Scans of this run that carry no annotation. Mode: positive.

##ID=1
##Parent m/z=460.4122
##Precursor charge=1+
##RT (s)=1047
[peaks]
140.0507 ... 9%
209.1021 ... 3%
286.1783 ... 3%
321.2714 ... 34%
347.4207 ... 6%
348.2963 ... 100%
349.3899 ... 4%
397.3479 ... 3%
402.4422 ... 4%
403.2786 ... 16%
404.2272 ... 89%
405.1251 ... 3%
415.4118 ... 4%
425.2881 ... 2%
428.3616 ... 3%
442.3013 ... 18%
443.3454 ... 16%
445.3671 ... 4%
452.1222 ... 3%

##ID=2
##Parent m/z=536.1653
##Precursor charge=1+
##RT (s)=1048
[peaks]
147.0652 ... 4%
149.0445 ... 63%
167.0551 ... 19%
221.0836 ... 11%
223.0630 ... 8%
225.0423 ... 9%
239.0940 ... 6%
281.0506 ... 60%
299.0612 ... 100%
326.9651 ... 7%
341.0168 ... 6%
344.9755 ... 33%
355.0683 ... 2%
359.0277 ... 13%
415.0356 ... 16%

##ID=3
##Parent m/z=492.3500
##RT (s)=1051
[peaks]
138.0580 ... 5%
363.3372 ... 9%
364.3578 ... 11%
380.3344 ... 3%
392.7137 ... 2%
405.2739 ... 100%
406.2900 ... 3%
411.4721 ... 3%
418.3676 ... 5%
432.3510 ... 7%
433.3104 ... 4%
434.4415 ... 4%
436.3286 ... 7%
449.1502 ... 3%
456.3238 ... 13%
457.2989 ... 3%
460.3926 ... 7%
473.5119 ... 3%
474.4114 ... 50%
475.4637 ... 17%
483.7643 ... 58%
484.4634 ... 8%

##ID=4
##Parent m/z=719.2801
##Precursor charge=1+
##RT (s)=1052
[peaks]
102.0970 ... 6%
103.0388 ... 87%
104.0420 ... 10%
111.0437 ... 8%
133.0856 ... 28%
177.1085 ... 7%
184.0727 ... 43%
202.9810 ... 5%
227.1997 ... 100%
228.2032 ... 67%
229.2061 ... 25%
255.2311 ... 40%
256.2340 ... 11%
357.1474 ... 24%
371.1619 ... 15%
385.1772 ... 31%
416.1356 ... 7%
530.6117 ... 5%
595.6970 ... 7%
599.3517 ... 32%
626.8757 ... 6%
680.1157 ... 6%

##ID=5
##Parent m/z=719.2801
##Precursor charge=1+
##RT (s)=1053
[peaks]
227.1917 ... 33%
228.2050 ... 18%
255.2735 ... 24%
385.3596 ... 7%
505.1927 ... 7%
581.5392 ... 14%
591.4697 ... 28%
599.4775 ... 13%
620.1898 ... 7%
629.4276 ... 10%
639.5444 ... 10%
645.6187 ... 10%
660.4973 ... 10%
661.5923 ... 19%
683.8230 ... 12%
684.7727 ... 8%
687.6146 ... 14%
700.6803 ... 14%
701.6133 ... 66%
702.5740 ... 23%
710.3262 ... 100%
711.1881 ... 26%

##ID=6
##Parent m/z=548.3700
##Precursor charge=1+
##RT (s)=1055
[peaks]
165.0848 ... 8%
166.0889 ... 4%
209.1463 ... 7%
210.1344 ... 5%
235.1536 ... 17%
236.1423 ... 14%
237.1610 ... 5%
253.2207 ... 5%
254.1806 ... 5%
277.2150 ... 11%
278.2660 ... 17%
279.2395 ... 11%
280.1539 ... 4%
321.2817 ... 5%
322.3693 ... 8%
323.2675 ... 5%
417.2914 ... 37%
418.2914 ... 100%
419.2854 ... 65%
505.3030 ... 18%
530.3917 ... 68%
531.4603 ... 84%

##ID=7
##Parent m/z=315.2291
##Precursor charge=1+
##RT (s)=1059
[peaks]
133.0101 ... 10%
149.1596 ... 9%
177.2128 ... 13%
185.1232 ... 10%
193.1666 ... 13%
195.1479 ... 12%
203.2046 ... 8%
209.1643 ... 23%
214.7958 ... 18%
231.0958 ... 12%
239.2047 ... 11%
243.2943 ... 14%
245.1884 ... 45%
254.2548 ... 14%
255.2401 ... 22%
257.2918 ... 36%
259.1360 ... 29%
273.2474 ... 16%
279.3099 ... 14%
287.1269 ... 17%
297.3320 ... 100%
298.3664 ... 10%

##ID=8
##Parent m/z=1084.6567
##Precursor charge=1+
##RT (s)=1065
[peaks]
311.2503 ... 2%
329.1664 ... 8%
353.2057 ... 2%
477.3134 ... 10%
963.6367 ... 21%
979.7197 ... 3%
1023.7875 ... 3%
1066.8740 ... 7%
1067.7922 ... 100%

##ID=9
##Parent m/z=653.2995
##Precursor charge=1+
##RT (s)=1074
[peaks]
541.2864 ... 15%
579.3743 ... 12%
581.4522 ... 7%
595.5735 ... 2%
597.3293 ... 100%
598.2524 ... 3%
635.3865 ... 33%
636.4592 ... 2%
644.6948 ... 4%

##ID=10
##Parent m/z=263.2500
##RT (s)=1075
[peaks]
109.1247 ... 3%
121.1580 ... 2%
132.1230 ... 64%
135.1424 ... 4%
137.0797 ... 3%
149.1630 ... 4%
161.1999 ... 4%
163.1759 ... 4%
175.1860 ... 5%
177.0952 ... 3%
179.2262 ... 2%
189.1930 ... 3%
203.2329 ... 4%
217.2575 ... 4%
245.2451 ... 100%

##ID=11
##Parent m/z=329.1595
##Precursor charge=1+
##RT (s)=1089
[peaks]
170.1056 ... 8%
171.1785 ... 12%
175.0141 ... 9%
183.1731 ... 55%
187.0839 ... 92%
189.0804 ... 8%
191.2262 ... 11%
207.1564 ... 8%
213.0383 ... 15%
217.0849 ... 18%
251.0946 ... 29%
253.0422 ... 39%
255.2199 ... 14%
268.3147 ... 82%
269.1222 ... 80%
271.1354 ... 9%
273.1653 ... 100%
283.2809 ... 10%
297.2360 ... 10%
301.2212 ... 8%
311.3080 ... 94%
312.2359 ... 13%

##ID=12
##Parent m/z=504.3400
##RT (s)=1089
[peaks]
103.0388 ... 100%
104.0421 ... 27%
105.0427 ... 13%
108.0441 ... 6%
121.0644 ... 12%
122.0679 ... 5%
133.0859 ... 3%
147.0644 ... 4%
147.0798 ... 4%
165.0904 ... 14%
166.0939 ... 11%
209.1163 ... 8%
210.1207 ... 5%
233.1890 ... 5%
234.1926 ... 5%
235.1956 ... 4%
277.2152 ... 7%
278.2193 ... 8%
279.2220 ... 8%
374.1878 ... 8%
375.1906 ... 13%
504.3393 ... 12%

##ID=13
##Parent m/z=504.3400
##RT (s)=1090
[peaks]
209.0884 ... 3%
210.0796 ... 3%
235.0905 ... 3%
236.1642 ... 3%
322.3717 ... 2%
363.3237 ... 6%
373.2367 ... 25%
374.2222 ... 53%
375.2158 ... 39%
485.5525 ... 3%
486.4133 ... 31%
487.4099 ... 100%
488.0454 ... 4%

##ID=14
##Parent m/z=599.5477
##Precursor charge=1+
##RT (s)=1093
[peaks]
140.1181 ... 3%
348.3257 ... 5%
460.4819 ... 58%
486.5625 ... 10%
487.4894 ... 100%
488.4145 ... 3%

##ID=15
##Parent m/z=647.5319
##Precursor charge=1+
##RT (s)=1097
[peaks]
140.0378 ... 3%
396.3524 ... 5%
438.4765 ... 3%
460.4806 ... 5%
488.5796 ... 2%
508.4601 ... 67%
509.5240 ... 2%
517.4586 ... 2%
526.5140 ... 8%
534.5406 ... 3%
535.4550 ... 100%
536.5500 ... 3%
538.9255 ... 2%
547.5948 ... 3%
600.6273 ... 33%
629.5844 ... 13%
630.5997 ... 6%
638.7486 ... 3%

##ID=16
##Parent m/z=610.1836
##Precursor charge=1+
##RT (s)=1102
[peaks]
149.0444 ... 19%
167.0550 ... 6%
221.0835 ... 29%
225.0420 ... 4%
239.0941 ... 19%
266.9983 ... 5%
281.0503 ... 15%
285.0089 ... 36%
299.0610 ... 25%
344.9754 ... 6%
355.0688 ... 100%
373.0793 ... 2%
400.9836 ... 12%
415.0354 ... 10%
418.9941 ... 8%

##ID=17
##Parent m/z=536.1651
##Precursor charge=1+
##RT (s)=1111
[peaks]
102.0673 ... 2%
133.0857 ... 9%
147.0654 ... 3%
149.0445 ... 52%
167.0551 ... 16%
177.1115 ... 3%
221.0836 ... 11%
223.0630 ... 10%
225.0424 ... 4%
239.0919 ... 5%
239.1107 ... 3%
281.0506 ... 60%
299.0612 ... 100%
326.9646 ... 6%
341.0170 ... 7%
344.9754 ... 23%
355.0688 ... 2%
359.0279 ... 15%
415.0357 ... 40%

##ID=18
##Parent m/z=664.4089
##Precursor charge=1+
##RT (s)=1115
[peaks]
157.0001 ... 28%
229.0445 ... 3%
271.0138 ... 25%
532.7388 ... 3%
551.5676 ... 3%
552.4810 ... 4%
555.8873 ... 7%
573.3552 ... 5%
607.5298 ... 5%
608.5023 ... 33%
615.3411 ... 100%
616.0646 ... 2%
646.5406 ... 6%
647.5321 ... 19%

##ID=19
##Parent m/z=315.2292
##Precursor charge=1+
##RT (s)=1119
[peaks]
89.1034 ... 12%
117.0158 ... 33%
121.1155 ... 8%
133.1054 ... 48%
149.1328 ... 7%
165.1074 ... 57%
177.1551 ... 25%
191.0578 ... 9%
201.1603 ... 7%
209.0864 ... 67%
227.2670 ... 8%
231.1596 ... 12%
233.1505 ... 13%
245.2418 ... 14%
253.2382 ... 16%
255.2273 ... 11%
257.2719 ... 16%
259.1709 ... 10%
279.3464 ... 9%
287.2720 ... 10%
297.2606 ... 100%
298.2492 ... 16%

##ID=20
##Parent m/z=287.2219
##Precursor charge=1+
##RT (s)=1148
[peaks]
149.1218 ... 12%
159.0521 ... 5%
163.2057 ... 7%
165.1821 ... 4%
175.0982 ... 8%
177.1151 ... 18%
187.1953 ... 5%
189.1417 ... 6%
199.2133 ... 7%
203.1621 ... 8%
213.2230 ... 6%
215.1982 ... 13%
227.2416 ... 9%
229.2676 ... 11%
231.1996 ... 24%
241.2392 ... 7%
243.3011 ... 7%
245.2545 ... 8%
255.1082 ... 7%
259.2857 ... 10%
269.2595 ... 100%
270.2054 ... 6%

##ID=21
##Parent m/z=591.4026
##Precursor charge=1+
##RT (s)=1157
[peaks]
478.4145 ... 5%
479.4737 ... 6%
503.4021 ... 2%
531.5230 ... 3%
533.3365 ... 100%
545.5337 ... 2%
555.5200 ... 3%
559.3477 ... 4%
573.4858 ... 20%
574.4758 ... 86%
575.3118 ... 2%
582.7235 ... 2%
583.5470 ... 2%

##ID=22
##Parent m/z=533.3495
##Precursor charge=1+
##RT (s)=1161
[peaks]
390.4402 ... 14%
392.3962 ... 41%
403.3725 ... 11%
421.4181 ... 10%
431.9371 ... 11%
445.3976 ... 9%
457.4777 ... 31%
470.4753 ... 10%
471.6929 ... 9%
473.2757 ... 21%
475.4839 ... 27%
476.4788 ... 9%
477.3607 ... 29%
478.3519 ... 9%
487.5547 ... 18%
489.4705 ... 10%
497.5098 ... 32%
501.3830 ... 15%
514.8766 ... 12%
515.4943 ... 100%
516.5306 ... 88%
524.6711 ... 26%

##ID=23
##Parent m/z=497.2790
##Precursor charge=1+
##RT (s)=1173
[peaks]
184.0729 ... 13%
185.0765 ... 3%
227.1999 ... 4%
228.2034 ... 3%
385.1533 ... 1%
441.2156 ... 23%
497.2778 ... 100%

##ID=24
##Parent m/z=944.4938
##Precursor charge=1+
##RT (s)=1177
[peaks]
285.1695 ... 2%
327.2391 ... 3%
419.2967 ... 2%
475.3473 ... 3%
493.3654 ... 7%
549.4440 ... 3%
569.4652 ... 4%
609.3784 ... 2%
623.4393 ... 5%
643.5016 ... 4%
741.4740 ... 5%
759.4924 ... 10%
777.5049 ... 13%
815.5055 ... 5%
909.5793 ... 16%
927.5355 ... 100%
928.3234 ... 4%

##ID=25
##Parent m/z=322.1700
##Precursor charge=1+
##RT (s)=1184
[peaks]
209.2485 ... 4%
239.2442 ... 12%
251.2745 ... 3%
252.1277 ... 15%
253.1707 ... 7%
265.1673 ... 100%
266.2235 ... 3%
279.2394 ... 4%
286.3046 ... 2%
293.3668 ... 5%
305.3356 ... 18%
308.2170 ... 57%

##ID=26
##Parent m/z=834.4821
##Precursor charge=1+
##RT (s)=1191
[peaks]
185.1152 ... 22%
281.1299 ... 4%
287.1736 ... 18%
301.1399 ... 26%
355.1022 ... 7%
356.1497 ... 6%
357.1747 ... 6%
371.2727 ... 36%
385.2784 ... 36%
473.3871 ... 4%
487.3326 ... 90%
557.4517 ... 20%
571.4219 ... 98%
615.3945 ... 13%
635.4817 ... 83%
649.6532 ... 14%
673.4401 ... 100%
699.5320 ... 14%
747.6215 ... 57%
757.5212 ... 72%
816.5039 ... 6%
817.6346 ... 32%

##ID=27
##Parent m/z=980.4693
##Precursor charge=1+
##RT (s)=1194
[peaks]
101.0597 ... 19%
103.0385 ... 8%
106.8847 ... 5%
111.0437 ... 15%
115.0750 ... 19%
129.0545 ... 15%
133.0858 ... 19%
135.0795 ... 13%
169.0856 ... 6%
183.1011 ... 15%
187.0962 ... 21%
201.1116 ... 26%
227.0826 ... 14%
241.1435 ... 15%
255.1581 ... 7%
301.1631 ... 6%
309.2783 ... 20%
355.0714 ... 6%
387.1995 ... 6%
519.2548 ... 6%
847.2118 ... 6%
980.4604 ... 100%

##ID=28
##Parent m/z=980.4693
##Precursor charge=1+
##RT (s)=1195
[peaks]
227.0887 ... 14%
493.3296 ... 100%
494.2912 ... 3%
503.2582 ... 3%
511.3586 ... 30%
737.5449 ... 9%
742.0490 ... 4%
748.6677 ... 3%
777.5352 ... 74%
795.4812 ... 70%
841.7559 ... 5%
848.7737 ... 3%
849.5862 ... 4%
880.0667 ... 2%
895.5264 ... 5%
927.9281 ... 3%
941.9656 ... 8%
942.6622 ... 3%
944.8043 ... 3%
945.7750 ... 5%
962.8947 ... 8%
963.7897 ... 16%

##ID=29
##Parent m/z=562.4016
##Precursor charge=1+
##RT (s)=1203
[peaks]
235.1185 ... 6%
236.1382 ... 5%
291.2654 ... 5%
292.3092 ... 7%
298.1652 ... 5%
312.9829 ... 5%
365.2254 ... 10%
417.7184 ... 11%
418.3431 ... 14%
419.2430 ... 19%
433.1668 ... 14%
454.4864 ... 6%
474.6798 ... 5%
489.5197 ... 4%
495.9334 ... 13%
504.5142 ... 12%
527.3589 ... 11%
530.3781 ... 6%
543.7783 ... 11%
544.5094 ... 55%
545.4400 ... 100%
553.6174 ... 17%

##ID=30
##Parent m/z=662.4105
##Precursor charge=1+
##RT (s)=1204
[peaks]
199.1776 ... 48%
301.1888 ... 43%
385.3149 ... 22%
399.3198 ... 35%
501.3541 ... 100%
527.5084 ... 3%
550.5320 ... 4%
585.4464 ... 53%
643.9650 ... 3%
645.2958 ... 30%

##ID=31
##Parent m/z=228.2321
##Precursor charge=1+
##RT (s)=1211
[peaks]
97.1271 ... 4%
109.0925 ... 2%
128.1359 ... 2%
129.0909 ... 2%
135.1516 ... 2%
147.1332 ... 2%
151.1665 ... 3%
156.1958 ... 2%
158.1722 ... 1%
166.0803 ... 4%
172.1925 ... 3%
175.1980 ... 23%
176.1343 ... 1%
182.1656 ... 4%
193.1334 ... 39%
210.1398 ... 33%
211.1377 ... 62%
211.8524 ... 5%
228.2298 ... 100%

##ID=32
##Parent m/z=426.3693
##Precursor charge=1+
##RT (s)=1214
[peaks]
285.2339 ... 3%
326.8811 ... 4%
341.1670 ... 4%
366.3861 ... 8%
367.2918 ... 3%
368.3578 ... 10%
369.3530 ... 5%
370.3327 ... 4%
380.3822 ... 8%
381.3446 ... 9%
390.3917 ... 8%
391.3029 ... 11%
392.1117 ... 3%
394.3564 ... 7%
395.1545 ... 4%
398.4246 ... 5%
408.3642 ... 67%
409.4030 ... 100%
410.2842 ... 4%
417.0999 ... 6%
417.9870 ... 80%
426.3691 ... 56%

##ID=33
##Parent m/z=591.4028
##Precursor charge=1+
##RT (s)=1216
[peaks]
478.5487 ... 3%
479.4728 ... 3%
531.5558 ... 3%
533.3735 ... 100%
534.4363 ... 2%
573.4691 ... 13%
574.4528 ... 26%
579.9100 ... 2%

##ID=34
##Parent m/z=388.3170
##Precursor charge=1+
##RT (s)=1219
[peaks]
169.1606 ... 2%
186.1228 ... 2%
232.2031 ... 2%
239.2236 ... 2%
242.2030 ... 4%
254.2208 ... 3%
267.2510 ... 5%
269.3286 ... 7%
274.0155 ... 4%
288.3610 ... 3%
325.2784 ... 8%
328.3108 ... 3%
330.3395 ... 3%
331.2643 ... 7%
332.2027 ... 21%
352.4099 ... 9%
353.3285 ... 13%
356.3157 ... 5%
357.3638 ... 3%
370.2776 ... 35%
371.3426 ... 100%
388.3203 ... 28%

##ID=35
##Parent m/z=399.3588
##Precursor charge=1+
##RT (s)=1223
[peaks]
199.0796 ... 3%
255.1401 ... 12%
273.2816 ... 2%
296.2862 ... 100%
297.1544 ... 4%
299.1510 ... 19%
339.2225 ... 2%
381.4201 ... 6%

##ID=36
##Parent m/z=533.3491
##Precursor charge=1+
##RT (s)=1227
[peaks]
255.2534 ... 24%
269.3175 ... 12%
387.4104 ... 8%
403.4007 ... 10%
420.4294 ... 9%
421.3426 ... 25%
457.4006 ... 17%
461.5464 ... 9%
471.5778 ... 9%
473.3903 ... 29%
475.4006 ... 32%
477.3680 ... 17%
489.4186 ... 8%
490.4628 ... 9%
497.5266 ... 13%
498.4969 ... 15%
501.3682 ... 19%
515.4210 ... 87%
516.4487 ... 99%
522.4918 ... 13%
524.8257 ... 100%
525.4958 ... 21%

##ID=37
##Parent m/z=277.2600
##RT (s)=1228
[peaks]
95.1146 ... 6%
109.1205 ... 10%
137.0664 ... 6%
146.1672 ... 34%
147.1205 ... 5%
149.1362 ... 8%
151.1829 ... 10%
161.0679 ... 18%
163.1651 ... 5%
165.1950 ... 15%
173.2144 ... 5%
191.2119 ... 8%
193.2221 ... 13%
203.1779 ... 16%
217.2018 ... 6%
219.2267 ... 7%
221.2598 ... 13%
231.2057 ... 20%
233.2937 ... 5%
235.2280 ... 6%
259.2440 ... 100%
260.1948 ... 9%

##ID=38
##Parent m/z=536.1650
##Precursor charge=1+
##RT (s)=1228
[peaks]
147.0654 ... 3%
149.0446 ... 49%
167.0551 ... 15%
221.0838 ... 10%
223.0631 ... 10%
225.0426 ... 4%
239.0942 ... 6%
281.0507 ... 59%
299.0613 ... 100%
326.9646 ... 5%
341.0172 ... 9%
344.9756 ... 20%
355.0691 ... 3%
359.0279 ... 16%
403.3258 ... 4%
415.0357 ... 47%
503.1063 ... 3%

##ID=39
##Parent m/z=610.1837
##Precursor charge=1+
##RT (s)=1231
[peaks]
149.0445 ... 16%
167.0550 ... 5%
221.0836 ... 26%
225.0421 ... 3%
239.0941 ... 16%
266.9982 ... 4%
281.0506 ... 13%
285.0090 ... 27%
299.0611 ... 21%
344.9755 ... 5%
355.0690 ... 100%
400.9840 ... 10%
415.0356 ... 11%
418.9945 ... 8%
489.0557 ... 2%

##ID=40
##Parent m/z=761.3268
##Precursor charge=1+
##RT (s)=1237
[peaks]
183.9995 ... 81%
185.1152 ... 9%
281.1226 ... 17%
282.1650 ... 10%
283.1622 ... 14%
309.3279 ... 12%
343.0423 ... 8%
431.2118 ... 16%
432.1481 ... 9%
504.2149 ... 19%
505.1757 ... 14%
506.1691 ... 22%
576.5866 ... 14%
622.9391 ... 11%
648.6037 ... 15%
652.9691 ... 28%
703.3264 ... 10%
722.9955 ... 11%
743.7802 ... 67%
744.5466 ... 40%
752.4458 ... 100%
753.0856 ... 31%

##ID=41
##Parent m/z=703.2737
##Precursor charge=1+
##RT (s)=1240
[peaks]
148.9739 ... 4%
199.0503 ... 5%
235.0856 ... 20%
383.1675 ... 23%
433.3136 ... 4%
451.2267 ... 3%
469.3163 ... 18%
503.4044 ... 12%
504.3757 ... 3%
531.2026 ... 7%
537.3583 ... 3%
617.3196 ... 100%
667.3301 ... 3%
685.5641 ... 11%
686.6340 ... 7%
695.1622 ... 4%

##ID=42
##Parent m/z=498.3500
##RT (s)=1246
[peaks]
104.1069 ... 49%
105.1102 ... 16%
184.0730 ... 100%
185.0768 ... 41%
186.0774 ... 32%
315.2808 ... 2%
442.2185 ... 7%
480.3336 ... 10%

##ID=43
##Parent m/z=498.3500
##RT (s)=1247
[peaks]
104.0892 ... 4%
184.0449 ... 21%
185.0060 ... 9%
186.0282 ... 4%
441.3285 ... 2%
478.4342 ... 5%
479.4154 ... 41%
480.4146 ... 100%
481.3104 ... 4%

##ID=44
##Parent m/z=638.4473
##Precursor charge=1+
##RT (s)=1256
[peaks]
255.2098 ... 11%
369.2831 ... 2%
518.4797 ... 13%
532.1050 ... 2%
583.3112 ... 9%
621.4341 ... 100%
622.0831 ... 5%
629.6772 ... 3%

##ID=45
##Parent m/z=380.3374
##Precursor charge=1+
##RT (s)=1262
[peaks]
344.3698 ... 2%
362.3774 ... 26%
363.3545 ... 100%
380.3382 ... 11%

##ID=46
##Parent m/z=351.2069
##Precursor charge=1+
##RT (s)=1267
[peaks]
229.1424 ... 3%
239.0456 ... 100%
239.8363 ... 2%
251.0675 ... 15%
252.0943 ... 10%
293.2196 ... 2%
295.2311 ... 3%
315.2690 ... 5%
332.3175 ... 2%
333.2738 ... 35%
334.3503 ... 5%

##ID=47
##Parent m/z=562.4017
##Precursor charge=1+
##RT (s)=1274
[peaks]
269.2969 ... 5%
362.1368 ... 5%
391.7159 ... 5%
433.3009 ... 7%
450.3633 ... 13%
476.4722 ... 10%
481.4337 ... 7%
499.3886 ... 8%
502.4150 ... 7%
503.3226 ... 7%
504.3820 ... 13%
517.5797 ... 8%
526.7668 ... 12%
527.4757 ... 13%
530.5103 ... 15%
543.5847 ... 17%
544.7192 ... 100%
545.3638 ... 42%
546.0797 ... 7%
550.4107 ... 11%
551.2019 ... 8%
553.8854 ... 21%

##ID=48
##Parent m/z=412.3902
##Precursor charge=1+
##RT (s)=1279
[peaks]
269.0919 ... 12%
271.1738 ... 12%
272.1962 ... 18%
277.2089 ... 5%
283.1498 ... 14%
289.2859 ... 6%
290.1944 ... 20%
306.2697 ... 23%
333.3036 ... 25%
336.3758 ... 5%
340.2249 ... 10%
352.2663 ... 12%
353.3618 ... 7%
354.4104 ... 9%
356.0802 ... 8%
366.3602 ... 7%
376.3300 ... 9%
377.2983 ... 8%
380.4251 ... 11%
393.4593 ... 18%
394.3484 ... 100%
395.3126 ... 79%

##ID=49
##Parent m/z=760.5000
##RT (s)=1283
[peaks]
103.0390 ... 2%
133.0857 ... 16%
149.0445 ... 4%
171.1375 ... 22%
177.1118 ... 4%
184.0729 ... 100%
221.0840 ... 2%
227.1998 ... 22%
229.1430 ... 4%
281.0512 ... 3%
299.0611 ... 5%
300.0606 ... 2%
301.0580 ... 3%
309.2782 ... 21%
359.0269 ... 2%
361.0250 ... 2%
415.0359 ... 2%
417.0331 ... 3%

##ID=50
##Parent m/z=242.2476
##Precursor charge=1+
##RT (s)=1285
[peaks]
83.1012 ... 3%
85.1077 ... 3%
100.0282 ... 16%
156.1081 ... 11%
164.0350 ... 5%
165.1683 ... 3%
167.1924 ... 4%
169.2057 ... 7%
182.1502 ... 40%
183.2000 ... 4%
186.2334 ... 12%
189.2357 ... 11%
189.9895 ... 4%
197.1393 ... 4%
200.0982 ... 14%
206.1469 ... 15%
207.2614 ... 30%
214.2444 ... 15%
215.0455 ... 3%
224.2194 ... 100%
225.2384 ... 56%
227.1817 ... 5%

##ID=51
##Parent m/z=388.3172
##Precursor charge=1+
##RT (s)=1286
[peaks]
95.0851 ... 8%
106.8845 ... 7%
111.0804 ... 6%
115.0754 ... 7%
121.1002 ... 7%
133.0856 ... 27%
163.1138 ... 5%
177.1112 ... 8%
194.2038 ... 5%
196.9011 ... 5%
217.1611 ... 5%
230.8865 ... 6%
263.1745 ... 6%
268.7260 ... 6%
269.2461 ... 12%
370.2270 ... 7%
370.2754 ... 23%
388.3146 ... 100%

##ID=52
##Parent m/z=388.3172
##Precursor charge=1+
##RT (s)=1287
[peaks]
154.0981 ... 2%
181.1578 ... 2%
226.2698 ... 5%
241.1522 ... 3%
262.0272 ... 2%
269.3340 ... 6%
274.1694 ... 2%
283.1587 ... 3%
300.2417 ... 3%
325.3125 ... 5%
328.2462 ... 3%
332.2329 ... 7%
333.1740 ... 2%
335.3172 ... 3%
343.2975 ... 8%
346.3383 ... 5%
353.3885 ... 9%
356.3340 ... 4%
370.2685 ... 35%
371.2049 ... 100%
372.1131 ... 3%
379.8671 ... 5%

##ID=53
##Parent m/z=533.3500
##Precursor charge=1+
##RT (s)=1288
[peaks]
95.0854 ... 5%
126.8308 ... 2%
133.0849 ... 6%
149.0948 ... 3%
158.1759 ... 3%
167.9077 ... 2%
179.0459 ... 3%
210.1853 ... 3%
216.8314 ... 3%
255.1229 ... 4%
255.2312 ... 100%
265.9734 ... 3%
277.2093 ... 3%
304.0851 ... 3%
329.7580 ... 3%
338.8095 ... 3%
376.1865 ... 2%
421.1743 ... 11%
422.4978 ... 3%
497.1028 ... 3%

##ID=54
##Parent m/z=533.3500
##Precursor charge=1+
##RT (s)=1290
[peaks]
255.2254 ... 100%
392.4012 ... 11%
399.0959 ... 7%
401.3700 ... 7%
403.3023 ... 6%
421.3893 ... 11%
445.5105 ... 9%
457.3726 ... 12%
469.4410 ... 7%
471.3456 ... 9%
473.3440 ... 23%
474.3242 ... 12%
475.4216 ... 39%
477.2622 ... 33%
487.5377 ... 10%
489.3424 ... 7%
497.4656 ... 9%
501.4423 ... 11%
515.3036 ... 99%
516.3998 ... 58%
524.6119 ... 39%
525.3925 ... 10%

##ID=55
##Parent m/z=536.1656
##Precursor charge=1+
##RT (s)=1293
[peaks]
147.0654 ... 4%
149.0447 ... 59%
167.0552 ... 17%
221.0840 ... 11%
223.0633 ... 8%
225.0425 ... 8%
239.0936 ... 6%
281.0509 ... 60%
299.0615 ... 100%
326.9651 ... 8%
341.0175 ... 7%
344.9760 ... 33%
355.0696 ... 3%
359.0282 ... 14%
415.0361 ... 18%

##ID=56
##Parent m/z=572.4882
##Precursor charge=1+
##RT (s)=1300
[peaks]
184.1066 ... 4%
283.2740 ... 4%
306.2671 ... 4%
364.3076 ... 6%
418.3853 ... 9%
441.4853 ... 3%
460.4369 ... 77%
461.4041 ... 17%
476.4996 ... 4%
485.4635 ... 2%
500.4895 ... 13%
501.5376 ... 3%
513.4208 ... 16%
514.4585 ... 6%
516.4937 ... 3%
537.4981 ... 4%
554.4455 ... 33%
555.5042 ... 38%
557.5464 ... 100%
558.5489 ... 36%
560.7928 ... 6%
563.5892 ... 10%

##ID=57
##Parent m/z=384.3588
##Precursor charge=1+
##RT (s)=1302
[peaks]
218.1537 ... 3%
227.1609 ... 45%
228.2383 ... 5%
241.2780 ... 2%
255.2048 ... 47%
271.2165 ... 2%
273.1500 ... 3%
284.3049 ... 3%
310.2958 ... 3%
321.3552 ... 2%
324.3171 ... 11%
326.4050 ... 9%
328.3302 ... 4%
338.3993 ... 7%
339.3842 ... 6%
340.2411 ... 2%
342.3836 ... 4%
348.3075 ... 31%
349.3406 ... 8%
356.3367 ... 2%
366.3436 ... 77%
367.3137 ... 100%

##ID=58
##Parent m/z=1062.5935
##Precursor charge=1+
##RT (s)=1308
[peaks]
531.5046 ... 12%
544.2911 ... 11%
575.6417 ... 10%
591.5588 ... 10%
759.1543 ... 12%
845.6555 ... 11%
887.5195 ... 12%
888.6910 ... 26%
927.2450 ... 10%
945.5374 ... 16%
964.7208 ... 13%
975.8719 ... 11%
977.7753 ... 15%
981.9689 ... 32%
986.0472 ... 15%
995.7793 ... 15%
1003.9103 ... 12%
1027.5100 ... 16%
1030.8236 ... 13%
1031.7522 ... 17%
1045.0793 ... 70%
1045.7493 ... 100%

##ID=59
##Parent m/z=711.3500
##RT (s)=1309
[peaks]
102.1276 ... 3%
103.0384 ... 3%
133.0856 ... 5%
168.1387 ... 2%
184.0734 ... 5%
255.2307 ... 5%
283.2617 ... 6%
284.2643 ... 2%
369.1819 ... 8%
408.2792 ... 3%
573.4240 ... 3%
597.2357 ... 12%
653.2980 ... 100%
711.3439 ... 65%

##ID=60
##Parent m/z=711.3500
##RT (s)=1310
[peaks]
255.2879 ... 2%
283.3212 ... 2%
651.5682 ... 2%
653.3726 ... 100%
654.3434 ... 2%
692.6542 ... 2%
693.5328 ... 8%
694.4851 ... 6%
702.3542 ... 10%
703.1328 ... 4%

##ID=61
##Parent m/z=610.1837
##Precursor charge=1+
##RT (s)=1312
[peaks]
149.0446 ... 16%
167.0552 ... 5%
221.0838 ... 26%
225.0421 ... 2%
239.0943 ... 16%
253.2269 ... 2%
266.9986 ... 4%
281.0508 ... 12%
285.0092 ... 28%
299.0613 ... 20%
344.9757 ... 5%
355.0693 ... 100%
373.0790 ... 2%
400.9842 ... 11%
415.0361 ... 11%
418.9947 ... 8%
489.0549 ... 2%
526.3638 ... 2%

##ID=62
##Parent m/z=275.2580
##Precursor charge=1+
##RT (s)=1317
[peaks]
89.0804 ... 20%
107.0627 ... 100%
149.1036 ... 5%
163.1493 ... 3%
165.0658 ... 3%
177.1790 ... 3%
191.1039 ... 17%
205.1576 ... 3%
217.1770 ... 2%
219.1897 ... 5%
257.1970 ... 20%
258.1100 ... 4%

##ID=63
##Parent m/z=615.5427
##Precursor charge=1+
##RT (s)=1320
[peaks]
364.4087 ... 3%
460.5107 ... 6%
476.5230 ... 33%
502.5358 ... 12%
503.5224 ... 100%
504.4453 ... 4%
597.4864 ... 2%
598.5648 ... 4%
606.9641 ... 6%

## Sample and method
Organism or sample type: Homo sapiens
MS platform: LTQ Orbitrap Velos
Run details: method: lipidomics LC-MS/MS, HSST3 column, positive mode; material: primary lung fibroblasts; treatment: icMERS-CoV infection; time: 12 h
Data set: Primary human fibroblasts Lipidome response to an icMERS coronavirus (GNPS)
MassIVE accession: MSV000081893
